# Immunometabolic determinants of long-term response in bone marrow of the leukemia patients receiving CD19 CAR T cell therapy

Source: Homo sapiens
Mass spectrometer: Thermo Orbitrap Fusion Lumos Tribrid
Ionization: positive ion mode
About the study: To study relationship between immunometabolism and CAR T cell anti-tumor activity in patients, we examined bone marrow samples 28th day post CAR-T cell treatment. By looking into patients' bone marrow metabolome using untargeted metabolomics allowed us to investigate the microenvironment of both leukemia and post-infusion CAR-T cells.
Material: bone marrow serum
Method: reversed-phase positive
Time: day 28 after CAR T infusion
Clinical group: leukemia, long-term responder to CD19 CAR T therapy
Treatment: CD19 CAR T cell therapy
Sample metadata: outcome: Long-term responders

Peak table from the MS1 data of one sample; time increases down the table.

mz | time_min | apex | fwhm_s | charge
811.6034 | 11.24 | 7.4e5 | 11 | -
730.3096 | 11.24 | 7.3e5 | 6 | -
416.3007 | 11.24 | 7.1e5 | 6 | -
322.2952 | 11.24 | 5.6e5 | 10 | -
333.9141 | 11.24 | 5.6e5 | 5 | -
336.3108 | 11.24 | 5.4e5 | 3 | -
226.1804 | 11.25 | 1.6e6 | 3 | -
565.3713 | 11.25 | 1.2e6 | 2 | -
525.3073 | 11.25 | 1.2e6 | 8 | -
560.4155 | 11.25 | 9.1e5 | 2 | -
768.7351 | 11.25 | 8.3e5 | 5 | -
777.3419 | 11.25 | 7.7e5 | 6 | -
768.5342 | 11.25 | 7.2e5 | 11 | -
115.0753 | 11.25 | 6.7e5 | 36 | -
173.1326 | 11.25 | 6.3e5 | 6 | -
759.3752 | 11.25 | 5.8e5 | 4 | -
223.9885 | 11.25 | 5.6e5 | 11 | -
152.0706 | 11.25 | 5.4e5 | 4 | -
526.3065 | 11.26 | 1.7e6 | 6 | -
433.3677 | 11.26 | 1.6e6 | 6 | 1
142.9912 | 11.26 | 1.5e6 | 39 | -
415.3573 | 11.26 | 1.4e6 | 5 | -
377.1665 | 11.26 | 1.2e6 | 19 | -
598.3641 | 11.26 | 1.2e6 | 3 | -
777.5411 | 11.26 | 1.1e6 | 3 | -
145.9544 | 11.26 | 9.6e5 | 37 | -
730.5112 | 11.26 | 9.2e5 | 7 | -
724.5020 | 11.26 | 7.8e5 | 10 | -
541.4479 | 11.26 | 6.9e5 | 6 | -
794.5485 | 11.26 | 6.8e5 | 6 | -
370.2221 | 11.26 | 6.6e5 | 9 | -
335.2791 | 11.26 | 5.3e5 | 10 | -
328.2119 | 11.27 | 1.2e6 | 31 | -
112.5195 | 11.27 | 1.1e6 | 4 | -
759.5316 | 11.27 | 7.5e5 | 5 | -
709.8973 | 11.27 | 7.0e5 | 6 | -
392.3737 | 11.27 | 6.6e5 | 3 | -
701.0919 | 11.27 | 6.2e5 | 4 | -
576.3379 | 11.27 | 5.9e5 | 36 | -
171.1492 | 11.27 | 5.6e5 | 6 | -
680.4786 | 11.28 | 6.7e5 | 5 | -
372.2744 | 11.28 | 5.7e5 | 4 | -
177.0911 | 11.28 | 5.5e5 | 7 | -
472.3264 | 11.28 | 5.3e5 | 5 | -
253.1433 | 11.30 | 5.7e5 | 4 | -
777.1402 | 11.30 | 5.7e5 | 3 | -
140.9957 | 11.31 | 3.7e6 | 90 | -
121.1012 | 11.31 | 1.7e6 | 33 | -
334.1861 | 11.31 | 1.4e6 | 32 | -
267.1590 | 11.31 | 1.1e6 | 22 | -
347.2256 | 11.31 | 9.7e5 | 22 | -
119.0855 | 11.31 | 9.5e5 | 56 | -
400.2331 | 11.31 | 9.3e5 | 27 | -
759.3278 | 11.31 | 7.9e5 | 4 | -
482.4047 | 11.31 | 7.3e5 | 7 | -
701.2925 | 11.31 | 6.7e5 | 6 | -
125.0597 | 11.31 | 6.0e5 | 9 | -
141.0910 | 11.31 | 5.9e5 | 3 | -
420.2234 | 11.31 | 5.6e5 | 8 | -
577.4826 | 11.32 | 2.9e6 | 3 | 1
228.1960 | 11.32 | 2.7e6 | 3 | -
244.1910 | 11.32 | 1.6e6 | 2 | -
358.2225 | 11.32 | 1.5e6 | 32 | -
445.1777 | 11.32 | 1.2e6 | 33 | -
209.1536 | 11.32 | 1.1e6 | 10 | -
733.5106 | 11.32 | 6.8e5 | 4 | -
255.1226 | 11.32 | 6.7e5 | 8 | -
125.9722 | 11.32 | 5.4e5 | 10 | -
502.3377 | 11.32 | 7.6e5 | 71 | -
454.4255 | 11.33 | 8.6e5 | 7 | -
537.4134 | 11.33 | 6.6e5 | 3 | -
344.2067 | 11.34 | 1.8e6 | 31 | -
112.5196 | 11.34 | 9.0e5 | 11 | -
372.2016 | 11.34 | 8.0e5 | 23 | -
426.3944 | 11.34 | 7.4e5 | 8 | -
415.3573 | 11.34 | 6.8e5 | 2 | -
422.2752 | 11.34 | 6.7e5 | 25 | -
467.3730 | 11.34 | 5.6e5 | 3 | -
788.7476 | 11.34 | 5.5e5 | 11 | -
381.2261 | 11.34 | 5.4e5 | 6 | -
459.2660 | 11.35 | 2.6e6 | 3 | 1
469.3888 | 11.35 | 2.6e6 | 3 | 1
491.3709 | 11.35 | 2.5e6 | 3 | -
504.3191 | 11.35 | 1.6e6 | 7 | -
112.0206 | 11.35 | 1.0e6 | 16 | -
449.3620 | 11.35 | 8.8e5 | 4 | -
109.1012 | 11.35 | 8.5e5 | 92 | -
489.3554 | 11.35 | 8.4e5 | 3 | -
493.3889 | 11.35 | 6.0e5 | 3 | -
519.4039 | 11.36 | 1.5e6 | 4 | -
281.2473 | 11.36 | 1.1e6 | 3 | -
350.2173 | 11.36 | 1.1e6 | 28 | -
498.4517 | 11.36 | 1.0e6 | 5 | -
436.2541 | 11.36 | 9.3e5 | 29 | -
346.1860 | 11.36 | 9.2e5 | 15 | -
109.0648 | 11.36 | 9.0e5 | 38 | -
363.2205 | 11.36 | 8.6e5 | 14 | -
512.4313 | 11.36 | 8.6e5 | 8 | -
297.1697 | 11.36 | 7.8e5 | 19 | -
613.4447 | 11.36 | 7.2e5 | 7 | -
514.4468 | 11.36 | 6.9e5 | 11 | -
327.1796 | 11.36 | 6.0e5 | 4 | -
200.1281 | 11.36 | 5.6e5 | 15 | -
395.2202 | 11.37 | 3.8e6 | 4 | 1
558.4724 | 11.37 | 2.4e6 | 2 | 1
448.2905 | 11.37 | 2.2e6 | 31 | -
353.1571 | 11.37 | 2.1e6 | 8 | -
462.3063 | 11.37 | 2.0e6 | 19 | -
314.1965 | 11.37 | 1.6e6 | 32 | -
392.2281 | 11.37 | 1.5e6 | 26 | -
411.1992 | 11.37 | 1.4e6 | 8 | -
330.1911 | 11.37 | 1.4e6 | 28 | -
490.3013 | 11.37 | 1.3e6 | 28 | -
432.2956 | 11.37 | 1.3e6 | 32 | -
593.4774 | 11.37 | 1.3e6 | 8 | 1
266.1387 | 11.37 | 1.3e6 | 27 | -
474.3061 | 11.37 | 1.2e6 | 20 | -
450.2699 | 11.37 | 1.2e6 | 13 | -
475.3765 | 11.37 | 1.2e6 | 5 | -
484.2541 | 11.37 | 1.1e6 | 41 | -
586.5037 | 11.37 | 1.1e6 | 8 | -
492.2805 | 11.37 | 1.1e6 | 14 | -
474.2695 | 11.37 | 1.0e6 | 25 | -
391.2518 | 11.37 | 9.8e5 | 8 | -
557.4569 | 11.37 | 9.5e5 | 8 | -
554.4776 | 11.37 | 9.5e5 | 12 | -
834.8262 | 11.37 | 9.2e5 | 5 | -
386.2174 | 11.37 | 9.2e5 | 27 | -
339.1415 | 11.37 | 9.2e5 | 16 | -
406.2802 | 11.37 | 9.0e5 | 24 | -
541.3866 | 11.37 | 8.8e5 | 7 | -
638.5351 | 11.37 | 8.7e5 | 8 | -
286.1650 | 11.37 | 8.6e5 | 7 | -
409.1835 | 11.37 | 8.4e5 | 11 | -
421.2617 | 11.37 | 8.1e5 | 16 | -
269.1381 | 11.37 | 8.1e5 | 26 | -
797.5517 | 11.37 | 8.0e5 | 19 | -
540.4631 | 11.37 | 7.9e5 | 11 | -
167.1066 | 11.37 | 7.9e5 | 56 | -
502.3012 | 11.37 | 7.8e5 | 51 | -
548.3067 | 11.37 | 7.7e5 | 16 | -
490.2635 | 11.37 | 7.5e5 | 19 | -
333.2103 | 11.37 | 7.1e5 | 5 | -
211.1329 | 11.37 | 7.1e5 | 23 | -
234.1490 | 11.37 | 7.0e5 | 29 | -
432.2230 | 11.37 | 6.7e5 | 11 | -
442.2801 | 11.37 | 6.7e5 | 8 | -
463.3765 | 11.37 | 6.5e5 | 5 | -
159.1169 | 11.37 | 6.3e5 | 24 | -
751.1249 | 11.37 | 6.3e5 | 5 | -
353.1946 | 11.37 | 6.3e5 | 20 | -
1294.3613 | 11.37 | 6.2e5 | 10 | -
163.1117 | 11.37 | 6.1e5 | 21 | -
342.1908 | 11.37 | 6.1e5 | 11 | -
260.1494 | 11.37 | 5.8e5 | 8 | -
560.3428 | 11.37 | 5.8e5 | 11 | -
385.1837 | 11.37 | 5.8e5 | 4 | -
336.2016 | 11.37 | 5.7e5 | 11 | -
308.1857 | 11.37 | 5.7e5 | 4 | -
533.3823 | 11.37 | 5.6e5 | 6 | -
441.2465 | 11.37 | 5.2e5 | 3 | -
404.2644 | 11.38 | 4.0e6 | 32 | 1
360.2381 | 11.38 | 3.0e6 | 26 | 1
278.1387 | 11.38 | 2.3e6 | 32 | -
388.2330 | 11.38 | 2.1e6 | 30 | -
575.4667 | 11.38 | 2.1e6 | 7 | 1
374.2173 | 11.38 | 2.1e6 | 30 | -
290.1601 | 11.38 | 2.1e6 | 29 | -
118.0651 | 11.38 | 1.9e6 | 54 | -
360.2017 | 11.38 | 1.6e6 | 32 | -
462.2698 | 11.38 | 1.6e6 | 21 | -
758.3712 | 11.38 | 1.5e6 | 3 | -
610.5038 | 11.38 | 1.5e6 | 8 | -
478.3009 | 11.38 | 1.4e6 | 19 | 1
444.2593 | 11.38 | 1.3e6 | 28 | -
179.1068 | 11.38 | 1.2e6 | 27 | -
434.2385 | 11.38 | 1.2e6 | 19 | -
320.2069 | 11.38 | 1.1e6 | 21 | -
488.2854 | 11.38 | 1.0e6 | 28 | -
472.2904 | 11.38 | 8.7e5 | 18 | -
416.2283 | 11.38 | 8.6e5 | 56 | -
365.1940 | 11.38 | 8.2e5 | 12 | -
177.1275 | 11.38 | 8.1e5 | 31 | -
518.2959 | 11.38 | 7.9e5 | 22 | -
492.3167 | 11.38 | 7.8e5 | 24 | -
295.1527 | 11.38 | 7.7e5 | 14 | -
402.2852 | 11.38 | 7.7e5 | 103 | -
439.1939 | 11.38 | 7.7e5 | 11 | -
351.1410 | 11.38 | 6.9e5 | 6 | -
407.2044 | 11.38 | 6.9e5 | 7 | -
562.3218 | 11.38 | 6.4e5 | 19 | -
135.0804 | 11.38 | 6.4e5 | 15 | -
299.1486 | 11.38 | 6.3e5 | 7 | -
365.1571 | 11.38 | 6.3e5 | 8 | -
313.1640 | 11.38 | 6.3e5 | 8 | -
419.2475 | 11.38 | 5.7e5 | 6 | -
536.3069 | 11.38 | 5.5e5 | 7 | -
165.0910 | 11.39 | 7.5e5 | 27 | -
302.1600 | 11.39 | 5.4e5 | 4 | -
486.3062 | 11.40 | 6.1e5 | 16 | -
724.5061 | 11.40 | 5.3e5 | 7 | -
346.2224 | 11.41 | 4.3e6 | 32 | -
408.2594 | 11.41 | 1.0e6 | 38 | -
377.2361 | 11.41 | 8.4e5 | 25 | -
319.1944 | 11.41 | 7.7e5 | 20 | -
414.2489 | 11.41 | 7.1e5 | 44 | -
376.2696 | 11.41 | 5.2e5 | 6 | -
432.2592 | 11.42 | 2.5e6 | 30 | -
434.2748 | 11.42 | 2.3e6 | 22 | -
402.2488 | 11.42 | 2.1e6 | 31 | -
446.2749 | 11.42 | 2.0e6 | 32 | -
460.2906 | 11.42 | 1.9e6 | 21 | -
482.3242 | 11.42 | 1.8e6 | 14 | -
448.2541 | 11.42 | 1.6e6 | 16 | -
338.3419 | 11.42 | 1.4e6 | 4 | -
386.2538 | 11.42 | 1.3e6 | 24 | -
535.3974 | 11.42 | 9.0e5 | 7 | -
772.5464 | 11.42 | 8.3e5 | 11 | -
400.2694 | 11.42 | 7.7e5 | 28 | -
423.2359 | 11.42 | 7.6e5 | 14 | -
481.2411 | 11.42 | 7.3e5 | 19 | -
414.2853 | 11.42 | 7.1e5 | 15 | -
311.1852 | 11.42 | 6.7e5 | 10 | -
455.3343 | 11.43 | 4.2e6 | 3 | 1
390.2487 | 11.43 | 3.3e6 | 31 | -
518.3366 | 11.43 | 2.2e6 | 3 | 1
416.2644 | 11.43 | 1.8e6 | 31 | -
506.3321 | 11.43 | 1.0e6 | 24 | -
516.3166 | 11.43 | 9.3e5 | 33 | -
633.4705 | 11.43 | 9.1e5 | 4 | -
762.5305 | 11.43 | 8.6e5 | 5 | -
504.2803 | 11.43 | 8.1e5 | 13 | -
362.2538 | 11.43 | 7.9e5 | 28 | -
395.1678 | 11.43 | 7.7e5 | 8 | -
483.2565 | 11.43 | 7.0e5 | 25 | -
469.2408 | 11.43 | 6.8e5 | 8 | -
460.3271 | 11.43 | 6.4e5 | 7 | -
367.2100 | 11.43 | 6.0e5 | 24 | -
862.8578 | 11.43 | 5.7e5 | 9 | -
473.2814 | 11.44 | 3.8e6 | 3 | 1
406.2437 | 11.44 | 2.2e6 | 31 | 1
589.4442 | 11.44 | 2.1e6 | 3 | -
348.2016 | 11.44 | 2.0e6 | 15 | -
404.2281 | 11.44 | 1.4e6 | 24 | -
125.0902 | 11.44 | 1.4e6 | 8 | -
430.2800 | 11.44 | 1.3e6 | 97 | -
674.4816 | 11.44 | 1.2e6 | 3 | -
455.2253 | 11.44 | 1.1e6 | 15 | -
495.2586 | 11.44 | 1.0e6 | 7 | -
355.1734 | 11.44 | 9.8e5 | 12 | -
541.4461 | 11.44 | 9.4e5 | 3 | -
341.1575 | 11.44 | 9.3e5 | 13 | -
325.1631 | 11.44 | 9.2e5 | 19 | -
497.2722 | 11.44 | 9.1e5 | 7 | -
776.7882 | 11.44 | 9.0e5 | 16 | -
460.2538 | 11.44 | 8.8e5 | 26 | -
822.5613 | 11.44 | 8.8e5 | 9 | -
453.2096 | 11.44 | 8.4e5 | 11 | -
494.2959 | 11.44 | 7.9e5 | 11 | -
467.2253 | 11.44 | 7.1e5 | 12 | -
458.3112 | 11.44 | 6.7e5 | 33 | -
522.3273 | 11.44 | 6.7e5 | 15 | -
584.4891 | 11.44 | 6.6e5 | 8 | -
838.5826 | 11.44 | 6.5e5 | 8 | -
548.3429 | 11.44 | 6.2e5 | 13 | -
166.0975 | 11.44 | 5.9e5 | 20 | -
1295.3634 | 11.44 | 5.9e5 | 10 | -
425.2522 | 11.44 | 5.9e5 | 15 | -
430.3163 | 11.44 | 5.8e5 | 20 | -
465.2864 | 11.44 | 5.7e5 | 7 | -
511.2509 | 11.44 | 5.7e5 | 5 | -
909.2582 | 11.44 | 5.5e5 | 6 | -
262.1438 | 11.44 | 5.3e5 | 13 | -
376.2329 | 11.45 | 4.1e6 | 25 | -
178.2883 | 11.45 | 3.5e6 | 3 | -
332.2069 | 11.45 | 3.3e6 | 31 | -
362.2174 | 11.45 | 3.3e6 | 32 | -
420.2594 | 11.45 | 3.1e6 | 31 | -
577.4823 | 11.45 | 3.1e6 | 8 | -
418.2438 | 11.45 | 2.3e6 | 30 | -
679.4399 | 11.45 | 2.2e6 | 3 | -
517.3866 | 11.45 | 2.1e6 | 3 | -
476.2854 | 11.45 | 2.0e6 | 23 | -
617.4745 | 11.45 | 2.0e6 | 4 | -
383.2046 | 11.45 | 1.8e6 | 8 | -
169.0859 | 11.45 | 1.8e6 | 46 | -
334.2225 | 11.45 | 1.5e6 | 22 | -
439.2304 | 11.45 | 1.4e6 | 4 | -
390.2122 | 11.45 | 1.4e6 | 16 | -
430.2437 | 11.45 | 1.2e6 | 27 | -
372.2381 | 11.45 | 1.2e6 | 26 | -
458.2749 | 11.45 | 1.1e6 | 32 | -
477.3931 | 11.45 | 1.1e6 | 6 | -
294.1338 | 11.45 | 1.1e6 | 26 | -
488.3218 | 11.45 | 1.0e6 | 23 | -
332.1704 | 11.45 | 1.0e6 | 28 | -
446.3112 | 11.45 | 1.0e6 | 32 | -
378.2486 | 11.45 | 1.0e6 | 22 | -
545.4185 | 11.45 | 9.8e5 | 8 | -
423.1991 | 11.45 | 9.1e5 | 15 | -
640.5503 | 11.45 | 8.6e5 | 7 | -
478.2646 | 11.45 | 8.4e5 | 14 | -
339.1797 | 11.45 | 8.3e5 | 16 | -
121.0648 | 11.45 | 7.9e5 | 15 | -
174.9568 | 11.45 | 7.7e5 | 18 | -
238.1439 | 11.45 | 7.6e5 | 15 | -
376.1966 | 11.45 | 7.6e5 | 22 | -
136.0215 | 11.45 | 7.5e5 | 67 | -
441.2097 | 11.45 | 7.3e5 | 7 | -
428.2644 | 11.45 | 7.1e5 | 26 | -
467.2617 | 11.45 | 6.9e5 | 9 | -
421.2201 | 11.45 | 6.9e5 | 7 | -
393.1886 | 11.45 | 6.3e5 | 6 | -
547.4347 | 11.45 | 6.1e5 | 7 | -
383.2424 | 11.45 | 6.1e5 | 4 | -
352.2330 | 11.45 | 6.0e5 | 26 | -
121.9661 | 11.45 | 5.9e5 | 6 | -
388.1968 | 11.45 | 5.8e5 | 12 | -
125.0597 | 11.45 | 5.7e5 | 35 | -
516.2805 | 11.45 | 5.7e5 | 13 | -
207.1743 | 11.45 | 5.7e5 | 3 | -
776.5721 | 11.45 | 5.4e5 | 3 | -
418.2801 | 11.46 | 1.9e6 | 26 | -
364.2331 | 11.46 | 1.5e6 | 24 | -
495.4044 | 11.46 | 1.5e6 | 4 | -
306.1914 | 11.46 | 7.1e5 | 24 | -
101.0114 | 11.46 | 6.6e5 | 10 | -
208.0154 | 11.46 | 6.6e5 | 9 | -
590.3530 | 11.46 | 5.5e5 | 9 | -
542.4777 | 11.47 | 5.5e5 | 13 | -
558.4727 | 11.47 | 7.6e5 | 3 | -
598.3641 | 11.47 | 6.3e5 | 3 | -
302.1965 | 11.48 | 2.7e6 | 31 | -
374.2536 | 11.48 | 1.9e6 | 33 | 1
300.1808 | 11.48 | 1.6e6 | 31 | -
316.2120 | 11.48 | 1.4e6 | 27 | -
288.1808 | 11.48 | 1.0e6 | 33 | -
421.3680 | 11.48 | 9.8e5 | 7 | -
392.2644 | 11.48 | 9.8e5 | 31 | -
139.1118 | 11.48 | 7.8e5 | 74 | -
151.1118 | 11.48 | 6.0e5 | 48 | -
253.1433 | 11.48 | 5.9e5 | 15 | -
647.4216 | 11.48 | 5.8e5 | 4 | -
286.1651 | 11.48 | 5.7e5 | 10 | -
834.8278 | 11.48 | 5.4e5 | 3 | -
327.1798 | 11.48 | 5.3e5 | 6 | -
114.0913 | 11.49 | 8.5e5 | 132 | -
733.5135 | 11.49 | 7.3e5 | 5 | -
336.2019 | 11.49 | 5.2e5 | 6 | -
165.1135 | 11.50 | 1.4e6 | 4 | -
431.3518 | 11.50 | 8.4e5 | 6 | -
270.1029 | 11.50 | 7.5e5 | 9 | -
483.3278 | 11.50 | 6.7e5 | 12 | -
305.2688 | 11.50 | 6.2e5 | 34 | -
323.1845 | 11.50 | 5.9e5 | 9 | -
808.5857 | 11.51 | 8.3e5 | 6 | -
827.5985 | 11.52 | 6.2e5 | 18 | -
762.5321 | 11.52 | 6.1e5 | 7 | -
203.2199 | 11.52 | 5.2e5 | 24 | -
468.4409 | 11.53 | 2.6e6 | 3 | 1
249.1480 | 11.53 | 2.5e6 | 3 | -
423.3835 | 11.53 | 1.9e6 | 3 | -
249.6471 | 11.53 | 1.5e6 | 4 | -
523.4355 | 11.53 | 1.3e6 | 5 | -
304.1757 | 11.53 | 1.3e6 | 49 | -
517.3864 | 11.53 | 1.2e6 | 4 | -
341.3051 | 11.53 | 1.1e6 | 3 | -
348.2380 | 11.53 | 1.0e6 | 29 | -
440.4096 | 11.53 | 8.4e5 | 2 | -
112.5196 | 11.53 | 7.5e5 | 10 | -
446.2384 | 11.53 | 7.2e5 | 26 | -
135.1168 | 11.53 | 7.0e5 | 32 | -
416.3010 | 11.53 | 6.9e5 | 16 | -
147.0804 | 11.53 | 6.9e5 | 12 | -
562.3586 | 11.53 | 6.7e5 | 11 | -
490.3373 | 11.53 | 6.6e5 | 12 | -
239.1279 | 11.53 | 6.2e5 | 52 | -
532.3480 | 11.53 | 5.7e5 | 12 | -
358.2589 | 11.53 | 5.4e5 | 3 | -
125.0961 | 11.53 | 5.3e5 | 12 | -
998.2879 | 11.54 | 1.6e6 | 15 | 1
405.3728 | 11.54 | 1.1e6 | 6 | -
791.5526 | 11.54 | 9.5e5 | 12 | -
344.2617 | 11.54 | 6.3e5 | 3 | -
284.2949 | 11.55 | 6.0e5 | 3 | -
631.1641 | 11.56 | 6.0e5 | 4 | -
607.2527 | 11.57 | 2.8e6 | 5 | 1
641.1901 | 11.57 | 1.6e6 | 4 | -
674.4830 | 11.57 | 1.3e6 | 4 | -
629.2345 | 11.57 | 8.4e5 | 3 | -
612.1822 | 11.57 | 6.1e5 | 5 | -
642.1892 | 11.58 | 2.5e6 | 6 | 1
744.9242 | 11.58 | 6.2e5 | 4 | -
1169.5313 | 11.59 | 4.1e6 | 3 | 1
285.1234 | 11.59 | 1.6e6 | 3 | -
284.1154 | 11.59 | 1.5e6 | 3 | -
1167.5170 | 11.59 | 1.3e6 | 2 | -
638.1581 | 11.59 | 1.1e6 | 3 | -
178.2905 | 11.59 | 1.1e6 | 10 | -
315.1341 | 11.59 | 8.8e5 | 3 | -
